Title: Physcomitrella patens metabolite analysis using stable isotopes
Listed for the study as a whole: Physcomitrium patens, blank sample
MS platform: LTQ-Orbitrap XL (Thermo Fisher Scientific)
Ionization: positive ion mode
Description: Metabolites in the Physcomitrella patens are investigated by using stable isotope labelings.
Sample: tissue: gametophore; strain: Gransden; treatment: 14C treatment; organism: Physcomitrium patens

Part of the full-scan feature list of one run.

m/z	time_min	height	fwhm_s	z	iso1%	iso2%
188.620	5.67	3.6e4	10	-	-	-
427.165	5.67	3.5e4	8	-	-	-
145.120	5.67	3.3e4	5	-	-	-
506.027	5.67	3.1e4	6	-	-	-
188.645	5.67	3.1e4	10	-	-	-
453.900	5.67	3.0e4	6	-	-	-
313.124	5.67	3.0e4	6	-	-	-
527.913	5.67	3.0e4	7	-	-	-
265.121	5.70	1.7e5	8	-	-	-
461.056	5.70	1.5e5	8	-	-	-
265.119	5.70	1.3e5	8	-	-	-
559.043	5.70	1.3e5	7	1	42	-
657.020	5.70	1.2e5	7	-	-	-
291.907	5.70	1.0e5	10	-	-	-
238.928	5.70	6.4e4	25	-	-	-
348.857	5.70	5.9e4	8	-	-	-
464.948	5.70	5.7e4	8	-	-	-
694.977	5.70	5.3e4	7	-	-	-
754.998	5.70	4.9e4	7	-	-	-
425.115	5.70	4.8e4	5	-	-	-
452.126	5.70	4.7e4	7	-	-	-
451.123	5.70	4.0e4	7	-	-	-
231.038	5.70	3.6e4	8	-	-	-
437.936	5.70	3.6e4	8	-	-	-
792.954	5.70	3.3e4	7	-	-	-
562.924	5.70	3.3e4	8	-	-	-
366.971	5.70	3.3e4	8	-	-	-
429.936	5.70	3.1e4	8	-	-	-
181.071	5.70	3.1e4	10	-	-	-
339.959	5.70	3.0e4	6	-	-	-
188.067	5.70	3.0e4	8	-	-	-
279.048	5.73	1.5e5	8	-	-	-
418.050	5.73	6.6e4	7	1	43	-
336.096	5.73	6.4e4	9	-	-	-
286.123	5.73	5.0e4	7	-	-	-
424.112	5.73	4.6e4	7	-	-	-
337.099	5.73	4.5e4	9	-	-	-
446.834	5.73	3.8e4	8	-	-	-
282.050	5.73	3.7e4	7	-	-	-
455.080	5.73	3.6e4	7	1	48	-
